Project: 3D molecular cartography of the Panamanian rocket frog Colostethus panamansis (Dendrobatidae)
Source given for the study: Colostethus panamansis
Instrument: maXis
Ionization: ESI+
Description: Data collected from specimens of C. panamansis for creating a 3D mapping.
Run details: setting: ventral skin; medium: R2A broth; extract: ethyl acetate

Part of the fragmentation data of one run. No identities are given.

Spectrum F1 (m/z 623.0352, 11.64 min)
287.946 51
290.923 44
291.939 42
311.946 41
329.953 43
331.951 140
351.960 59
393.971 152
395.966 42
413.974 66
415.970 113
455.987 164
475.992 158
477.991 318
540.006 712
541.005 96
558.020 238
623.031 999

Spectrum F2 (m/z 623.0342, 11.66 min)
247.930 57
289.944 125
329.958 55
331.954 90
333.952 96
351.963 68
353.961 59
393.973 242
395.965 107
413.978 149
415.972 90
455.988 167
475.994 178
477.989 423
540.006 904
541.005 85
558.020 369
623.032 999

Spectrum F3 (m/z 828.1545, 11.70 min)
129.107 97
141.052 74
193.083 73
194.115 71
202.077 69
221.069 134
276.068 74
296.116 75
371.189 76
405.216 76
499.251 100
506.322 70
554.007 73
555.007 90
665.419 71
717.782 70
825.354 78
828.142 999

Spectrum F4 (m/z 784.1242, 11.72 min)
107.012 75
123.045 89
131.073 77
141.058 80
179.068 77
184.072 146
213.102 95
221.068 107
271.114 77
286.166 288
311.152 87
390.297 141
392.309 124
559.284 97
607.019 73
674.324 80
781.526 96
784.118 999

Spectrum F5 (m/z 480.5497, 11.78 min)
113.000 38
139.055 39
181.135 35
184.074 37
207.102 34
213.004 34
225.045 130
242.277 43
269.113 35
281.053 53
294.173 62
299.068 47
309.125 36
363.278 43
434.204 127
435.211 63
478.264 47
480.550 999

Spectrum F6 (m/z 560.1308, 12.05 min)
223.065 197
224.064 199
225.063 197
226.061 185
228.035 75
285.011 95
287.011 182
288.004 76
299.059 92
300.060 204
301.066 306
302.060 194
303.062 101
356.062 67
357.075 181
358.067 226
359.075 142
560.136 999

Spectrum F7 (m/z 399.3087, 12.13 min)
125.025 26
126.091 27
132.099 24
137.135 28
144.140 24
176.076 26
196.102 31
209.079 31
235.143 27
244.083 25
249.202 23
267.125 27
274.226 30
291.168 39
336.225 37
355.211 25
397.185 37
399.308 999

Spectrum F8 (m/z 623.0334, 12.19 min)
291.942 63
309.949 53
331.954 128
333.952 49
349.963 47
351.961 71
393.975 87
395.965 53
413.975 122
415.969 124
455.985 104
457.980 47
475.994 128
477.990 286
540.005 757
541.013 114
558.019 272
623.032 999

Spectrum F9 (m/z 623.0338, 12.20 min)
125.990 54
168.001 69
290.005 59
331.957 85
333.949 73
351.966 91
352.945 65
393.966 222
413.973 131
415.969 110
455.990 177
475.997 267
477.992 317
478.984 120
540.005 916
541.023 75
558.016 390
623.031 999

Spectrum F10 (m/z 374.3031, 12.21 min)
95.087 39
109.064 38
147.121 31
157.098 29
175.113 36
182.113 38
197.053 40
203.025 31
229.002 27
248.991 28
271.213 28
310.207 31
312.182 29
315.143 31
334.209 38
341.206 29
344.155 29
374.301 999

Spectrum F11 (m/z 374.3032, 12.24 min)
97.118 31
147.118 36
163.113 29
203.144 33
227.021 28
228.995 33
234.152 33
247.150 29
248.012 35
261.139 32
271.208 36
287.005 29
313.210 29
314.223 33
316.137 35
326.258 34
357.268 34
374.303 999

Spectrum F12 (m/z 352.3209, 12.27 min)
98.984 679
128.104 414
133.104 551
135.129 525
137.076 512
145.100 418
149.140 452
150.098 457
161.135 452
216.145 410
235.096 734
235.127 999
265.170 410
293.142 739
306.181 546
307.164 410
308.136 482
335.297 465

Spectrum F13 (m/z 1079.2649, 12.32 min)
299.061 356
300.061 255
355.070 999
356.072 679
357.068 770
358.069 251
359.027 372
361.031 268
371.100 506
372.103 450
373.096 555
374.096 271
429.088 346
430.090 299
431.086 340
447.118 269
1077.265 663
1079.260 776

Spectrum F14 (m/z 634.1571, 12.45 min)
223.062 223
224.063 169
225.059 207
226.061 147
285.008 189
286.011 130
299.055 155
300.061 229
301.058 354
302.061 245
355.071 175
356.067 210
357.067 558
358.068 501
359.065 172
361.026 233
362.024 179
634.151 999

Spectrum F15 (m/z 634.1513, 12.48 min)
167.058 166
224.068 248
225.058 221
268.993 209
283.051 186
286.009 273
287.006 292
299.063 164
300.066 208
301.060 355
304.021 244
355.062 198
356.073 173
357.063 551
358.060 203
359.065 196
374.103 232
634.148 999

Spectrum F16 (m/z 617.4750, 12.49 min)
107.088 29
126.052 24
177.089 24
193.085 36
217.098 23
220.125 24
226.193 24
271.109 24
295.138 25
359.180 24
540.022 32
559.451 30
559.517 999
559.633 35
560.520 360
561.517 67
615.471 28
615.572 170

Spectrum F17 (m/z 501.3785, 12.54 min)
101.063 45
115.089 43
156.083 46
209.084 58
211.019 77
211.094 51
217.028 45
227.009 39
251.130 39
264.090 39
293.174 41
307.146 45
383.263 42
401.225 51
437.230 60
445.364 56
499.374 63
501.377 999

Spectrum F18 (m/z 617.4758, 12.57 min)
124.052 37
191.152 26
197.078 30
247.169 25
271.108 26
287.140 25
288.023 23
299.128 27
354.204 23
363.179 32
375.312 23
476.967 28
559.517 999
560.520 418
561.518 121
615.493 55
615.590 160
617.476 37

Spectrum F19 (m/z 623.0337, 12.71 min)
209.080 70
274.935 76
290.928 63
371.980 67
373.965 88
393.974 137
413.975 84
415.971 65
455.988 185
457.978 79
475.989 108
477.989 315
540.006 661
541.008 78
558.003 118
558.038 137
560.514 89
623.031 999

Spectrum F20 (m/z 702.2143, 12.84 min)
167.056 260
223.065 332
224.065 218
225.047 221
281.053 227
285.009 222
299.062 704
300.056 244
301.067 228
355.068 999
356.073 433
357.070 319
359.029 730
371.099 310
373.078 240
375.076 185
429.087 330
430.088 207

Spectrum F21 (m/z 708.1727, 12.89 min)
223.065 259
224.062 148
225.056 210
227.042 183
287.007 130
299.065 286
300.064 290
301.060 528
355.068 252
356.071 315
357.066 631
358.065 287
359.029 210
360.027 151
361.023 272
362.023 200
431.082 138
708.167 999

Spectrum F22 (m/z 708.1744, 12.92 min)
223.064 274
224.064 117
225.060 206
227.044 124
299.062 245
300.061 177
301.060 343
355.070 273
356.069 317
357.067 537
358.068 266
359.029 122
359.059 145
361.025 181
373.094 143
374.094 106
431.080 117
708.166 999

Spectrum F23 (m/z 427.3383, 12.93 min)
139.036 59
179.103 55
195.099 88
223.098 47
231.063 41
232.151 47
238.105 42
264.134 51
292.205 48
295.147 67
298.166 151
300.136 41
311.292 41
315.157 43
389.187 41
410.278 45
425.255 51
427.342 999

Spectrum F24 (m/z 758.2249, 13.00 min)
149.044 129
167.056 440
225.041 295
239.095 477
281.051 235
285.013 132
299.061 999
300.063 329
301.061 142
355.068 330
359.029 736
360.029 188
361.030 160
415.035 487
429.087 276
430.090 123
503.106 208
504.111 126

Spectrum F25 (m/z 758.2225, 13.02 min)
167.056 443
221.086 117
225.044 235
239.096 371
281.053 142
285.010 92
299.063 999
300.063 241
301.062 139
341.018 96
344.978 159
355.072 312
359.031 534
360.029 188
415.040 266
416.038 176
429.090 215
503.107 165

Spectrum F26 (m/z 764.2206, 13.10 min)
167.055 531
168.055 294
225.041 340
239.093 410
241.092 377
299.061 999
300.061 882
301.057 726
355.071 265
357.068 264
359.030 415
360.029 466
361.027 542
362.026 365
417.032 356
418.036 242
431.090 251
505.106 298

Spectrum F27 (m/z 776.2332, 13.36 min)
167.057 99
223.064 216
225.045 169
281.051 136
297.080 120
299.063 398
300.062 126
301.064 105
341.019 105
355.071 999
356.072 314
357.063 144
359.031 397
371.100 285
372.100 110
373.094 108
429.093 220
430.092 124

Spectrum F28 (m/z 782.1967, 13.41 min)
223.062 349
225.043 200
225.066 151
285.010 197
299.060 407
300.063 238
301.062 243
355.071 394
356.075 453
357.067 599
358.069 272
359.029 238
359.061 151
360.028 241
361.027 307
373.095 199
431.090 234
782.186 999

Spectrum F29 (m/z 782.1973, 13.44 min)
223.063 208
224.064 121
285.010 144
299.064 167
300.061 266
301.061 292
303.015 120
355.073 410
356.069 493
357.069 414
358.067 276
359.026 182
359.068 117
360.031 260
361.028 294
373.096 248
431.083 153
782.188 999

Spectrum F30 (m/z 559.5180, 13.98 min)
115.089 53
153.056 54
155.074 51
165.059 51
181.079 47
237.112 52
256.211 44
263.127 45
267.011 44
333.168 50
383.060 46
383.206 53
402.178 44
445.362 45
500.383 46
503.337 51
557.475 48
559.518 999

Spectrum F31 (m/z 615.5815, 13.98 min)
123.039 35
226.946 35
241.088 34
255.108 27
272.162 26
303.187 31
309.110 25
311.126 29
312.979 25
327.131 25
350.969 25
411.218 26
530.416 27
557.304 33
559.516 59
560.516 46
613.548 69
615.581 999

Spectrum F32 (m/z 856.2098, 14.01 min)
223.057 121
225.061 126
281.044 69
287.002 128
299.057 77
301.056 87
305.023 73
355.066 136
356.068 171
357.067 367
358.065 196
359.034 127
361.027 106
372.101 120
373.099 145
429.099 78
431.081 95
856.203 999

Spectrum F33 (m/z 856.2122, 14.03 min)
149.044 65
226.049 61
285.011 82
287.005 87
299.065 112
355.068 182
356.071 143
357.070 152
358.069 103
359.034 77
359.070 63
360.027 102
361.020 84
362.024 60
371.104 92
373.099 111
430.092 66
856.208 999

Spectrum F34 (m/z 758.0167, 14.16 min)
122.034 86
132.985 128
158.962 129
216.923 223
226.951 934
291.217 93
294.941 98
352.897 223
354.892 96
362.923 278
382.248 91
420.885 610
430.921 155
488.865 165
503.118 84
691.513 173
756.497 188
758.019 999

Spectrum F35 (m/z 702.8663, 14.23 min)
158.963 206
226.951 999
227.955 27
294.941 31
362.925 170
430.914 83

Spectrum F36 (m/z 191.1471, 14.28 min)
103.126 158
112.092 356
121.066 468
126.091 945
129.104 168
132.084 121
135.081 208
141.083 135
146.089 999
148.079 136
149.064 176
151.003 126
164.069 236
166.085 339
173.995 146
178.082 330
179.091 153
180.100 233

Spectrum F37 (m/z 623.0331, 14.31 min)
204.970 41
269.934 39
290.927 41
331.952 93
351.956 58
353.952 76
393.970 183
413.971 71
415.971 114
416.963 38
455.986 164
457.993 60
475.993 149
477.989 356
540.004 781
541.008 86
558.013 194
623.032 999

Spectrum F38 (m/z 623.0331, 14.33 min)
287.950 78
291.939 54
331.955 108
349.961 64
351.963 116
353.955 63
373.965 55
393.970 298
413.977 145
415.971 143
455.989 234
457.978 52
475.989 210
477.988 357
540.006 999
541.008 104
558.017 321
623.031 987

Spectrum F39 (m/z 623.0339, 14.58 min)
287.946 60
289.943 59
290.926 60
329.955 62
331.952 200
351.958 95
353.955 56
393.972 236
413.978 88
415.973 134
455.989 189
475.994 233
477.992 367
478.988 65
540.004 948
541.008 132
558.016 280
623.032 999

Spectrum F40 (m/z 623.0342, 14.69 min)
269.937 70
289.944 70
331.955 117
351.960 73
353.956 59
373.967 44
393.971 162
413.978 153
415.972 122
455.987 167
457.985 53
475.994 229
477.990 262
540.004 786
541.010 114
558.017 290
559.019 49
623.029 999

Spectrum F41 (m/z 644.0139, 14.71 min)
167.012 62
172.003 63
206.924 53
261.064 55
314.871 55
388.194 59
398.875 60
412.765 53
438.971 55
465.880 58
473.840 64
474.737 64
531.789 54
568.975 64
602.005 55
602.049 72
622.037 143
644.004 999

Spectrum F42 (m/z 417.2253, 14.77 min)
111.056 63
179.113 54
181.094 62
199.072 44
204.928 44
209.088 52
211.099 51
224.113 77
225.118 93
226.902 53
267.132 108
285.144 44
286.827 49
287.351 50
294.963 47
299.042 47
303.025 56
417.224 999

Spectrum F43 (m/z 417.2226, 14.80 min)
167.033 32
178.897 33
188.920 74
225.128 106
241.178 36
250.938 39
252.947 36
254.907 36
255.136 35
267.139 66
293.905 46
303.353 39
348.864 36
348.892 35
360.870 35
395.024 33
411.385 35
417.222 999

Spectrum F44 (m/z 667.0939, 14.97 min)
300.820 54
331.964 42
373.959 53
476.953 40
477.976 38
480.254 38
490.933 51
505.784 38
526.250 46
531.713 46
535.819 51
539.997 63
541.009 72
559.025 45
563.845 38
568.711 41
622.031 999
623.035 139

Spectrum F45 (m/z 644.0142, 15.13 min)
126.048 83
247.933 69
273.979 58
364.949 55
378.799 60
391.982 59
405.904 59
427.808 67
462.739 56
510.728 66
511.247 61
515.672 51
532.752 74
562.912 59
574.612 55
582.024 53
602.027 141
644.008 999

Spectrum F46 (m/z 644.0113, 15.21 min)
189.064 50
193.126 55
289.038 50
367.131 64
381.001 80
400.926 57
451.861 59
453.762 49
467.137 86
500.700 46
533.002 56
541.708 59
542.009 58
556.985 47
590.816 70
602.030 138
611.087 66
644.012 999

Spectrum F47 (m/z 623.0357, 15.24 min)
287.949 45
289.943 51
291.939 44
331.954 92
351.959 52
353.956 51
393.972 203
395.964 42
413.976 162
415.972 109
455.986 156
475.994 166
477.991 333
478.990 47
540.006 806
541.010 100
558.017 284
623.032 999

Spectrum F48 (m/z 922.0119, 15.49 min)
184.093 63
547.517 53
565.947 45
604.883 43
622.020 146
644.010 68
701.646 50
717.696 47
721.015 67
732.702 49
740.756 45
789.596 47
856.942 45
919.834 50
922.012 999

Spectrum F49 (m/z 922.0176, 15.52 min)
126.066 87
251.116 58
273.827 50
301.138 100
301.190 55
529.826 77
552.732 75
554.945 51
571.772 58
622.021 174
623.039 50
726.534 60
743.941 51
749.650 57
767.061 53
830.419 55
852.057 50
922.013 999

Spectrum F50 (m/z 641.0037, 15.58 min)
248.936 235
336.915 258
396.911 357
481.017 235
492.846 245
510.299 275
515.975 313
517.789 262
521.704 241
535.659 292
540.011 619
556.711 347
561.664 251
585.957 231
590.260 309
599.687 272
602.030 999
603.005 269

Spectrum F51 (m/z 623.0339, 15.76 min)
125.992 48
289.944 55
329.960 43
331.954 89
333.949 48
351.960 73
393.972 177
413.977 145
415.975 100
455.990 159
457.985 52
475.994 180
477.994 304
478.994 41
540.008 839
541.015 99
558.019 258
623.033 999

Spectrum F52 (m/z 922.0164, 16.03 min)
268.133 43
302.180 51
305.232 52
586.653 41
619.796 42
619.957 53
642.340 42
645.045 58
662.719 40
695.822 41
724.520 40
734.792 47
743.765 50
790.974 49
802.524 57
840.728 45
859.879 47
922.019 999

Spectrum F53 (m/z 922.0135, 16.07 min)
152.955 79
290.926 55
540.031 49
552.136 48
600.515 49
622.023 176
644.558 49
677.927 53
791.077 57
810.926 47
848.798 53
922.005 999

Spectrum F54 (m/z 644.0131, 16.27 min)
269.936 39
297.995 30
314.902 39
381.731 33
398.959 50
516.658 32
523.004 31
527.870 36
536.777 31
548.746 30
552.695 47
602.026 131
606.466 32
617.998 30
644.011 999

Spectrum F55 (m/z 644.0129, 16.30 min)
292.970 27
318.860 32
395.010 32
398.881 50
406.258 28
414.040 32
461.890 28
534.756 28
541.771 27
547.855 32
576.709 27
602.026 121
603.033 57
619.965 44
644.008 999

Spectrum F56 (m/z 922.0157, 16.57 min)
286.843 49
319.862 44
502.997 37
546.827 46
622.026 123
623.028 35
623.061 37
691.986 39
708.138 44
778.658 35
843.786 37
898.569 34
922.004 999

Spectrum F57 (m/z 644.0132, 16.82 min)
351.884 45
359.200 42
459.987 40
476.907 40
524.726 43
602.023 223
644.011 999

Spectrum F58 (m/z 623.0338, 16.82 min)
269.938 42
287.947 38
289.944 62
331.954 93
351.959 86
353.956 43
393.971 166
413.976 105
415.972 107
455.987 190
457.981 61
475.996 190
477.991 325
540.007 876
541.009 93
558.017 270
559.024 39
623.032 999

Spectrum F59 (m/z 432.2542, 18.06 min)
109.038 96
137.071 970
182.129 999
193.129 119
221.164 192
222.146 115
222.168 160
249.163 369
266.223 119
267.131 89
285.027 97
291.082 84
294.216 152
372.697 84
387.190 196
389.195 110
390.165 97
432.253 416

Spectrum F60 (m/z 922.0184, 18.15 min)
120.082 54
175.029 53
185.012 57
209.065 61
230.122 54
260.990 51
335.952 55
425.109 53
531.901 52
543.053 55
549.094 60
616.136 51
644.032 63
646.911 57
711.704 55
802.225 56
848.083 61
922.010 999

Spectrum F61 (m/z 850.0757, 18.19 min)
164.923 59
184.896 62
221.120 61
223.100 61
229.050 999
230.088 60
231.047 62
280.077 74
353.071 66
446.744 63
468.935 87
471.021 70
553.909 73
578.283 65
606.229 62
633.386 61
644.008 431
645.014 135

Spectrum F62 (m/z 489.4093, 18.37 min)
126.081 80
132.991 54
161.130 51
164.920 60
186.014 67
256.902 62
262.057 47
279.113 47
297.021 68
303.153 54
326.056 45
369.278 61
406.989 52
426.353 77
444.354 999
445.361 216
447.360 92
489.407 399

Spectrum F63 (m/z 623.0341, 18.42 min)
125.992 52
269.938 64
289.944 62
331.953 103
333.950 50
351.959 99
353.955 49
393.969 215
413.978 162
415.974 107
455.987 161
457.981 56
475.994 214
477.990 408
540.006 880
541.007 147
558.016 295
623.033 999

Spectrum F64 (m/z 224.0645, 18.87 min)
116.974 175
117.077 169
135.043 225
137.099 140
148.966 154
159.086 225
167.056 131
187.964 129
191.002 315
191.997 136
196.980 131
207.036 584
209.015 999
211.006 215
215.000 150

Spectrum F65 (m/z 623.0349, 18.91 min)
287.949 43
289.944 84
329.955 52
331.955 97
351.957 78
353.959 49
393.969 199
395.969 56
413.977 157
415.970 122
455.987 120
457.977 60
475.994 164
477.990 336
540.006 817
541.011 121
558.016 266
623.032 999

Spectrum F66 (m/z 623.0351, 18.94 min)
125.991 48
289.944 63
331.953 71
333.954 48
351.958 78
373.966 58
393.972 226
395.969 57
413.976 111
415.972 137
455.989 173
457.985 58
475.995 227
477.990 323
540.006 818
541.006 122
558.016 230
623.032 999

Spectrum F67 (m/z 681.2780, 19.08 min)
125.057 39
137.051 60
190.093 39
233.089 58
251.168 42
307.143 42
311.145 51
319.237 38
367.143 50
383.220 38
399.227 39
545.259 78
591.273 113
592.274 57
593.302 40
654.962 49
679.336 47
681.273 999

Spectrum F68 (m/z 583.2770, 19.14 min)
102.094 53
105.984 43
137.072 42
207.058 44
209.088 41
209.108 53
223.099 43
280.264 74
285.006 57
310.309 51
355.185 81
423.203 45
443.142 50
485.412 45
515.268 46
537.273 51
581.403 48
583.272 999

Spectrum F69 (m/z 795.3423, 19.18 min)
132.988 40
182.061 39
197.080 61
207.106 41
221.075 56
237.105 59
369.240 38
379.185 46
431.044 39
483.191 38
507.205 45
529.436 41
659.355 54
705.344 147
706.367 49
750.344 48
793.325 62
795.338 999

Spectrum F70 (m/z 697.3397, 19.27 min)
97.065 87
123.043 112
125.059 50
144.997 55
189.055 55
193.083 96
195.102 49
260.021 50
279.229 53
283.105 49
291.168 52
308.224 50
381.815 58
441.336 50
558.046 49
652.334 55
675.476 70
697.337 999

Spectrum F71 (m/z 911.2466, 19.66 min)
115.078 54
139.073 56
147.102 164
156.140 53
177.114 80
336.122 54
357.071 49
419.182 56
425.257 61
470.019 48
512.165 49
554.009 999
555.014 100
588.560 48
598.039 49
730.095 47
909.395 52
909.614 108

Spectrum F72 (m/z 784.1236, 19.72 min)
108.086 97
109.099 72
123.085 72
125.065 77
141.053 113
141.076 93
184.070 121
222.072 83
236.234 63
286.158 94
329.210 66
411.208 63
427.195 81
433.294 89
727.040 67
781.426 69
782.189 71
784.126 999

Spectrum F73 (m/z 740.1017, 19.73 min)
110.112 56
111.046 64
153.089 46
155.069 125
170.095 49
185.078 144
202.081 78
209.114 46
237.113 51
242.136 229
246.085 55
257.161 48
283.185 47
309.174 45
367.168 55
434.317 51
737.717 50
740.095 999

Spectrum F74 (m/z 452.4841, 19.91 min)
140.063 91
141.032 51
162.148 47
211.144 45
223.153 65
228.224 60
256.264 71
259.036 45
309.164 52
357.318 47
358.308 83
360.325 58
361.337 74
391.309 47
394.327 110
450.319 45
450.390 89
452.482 999
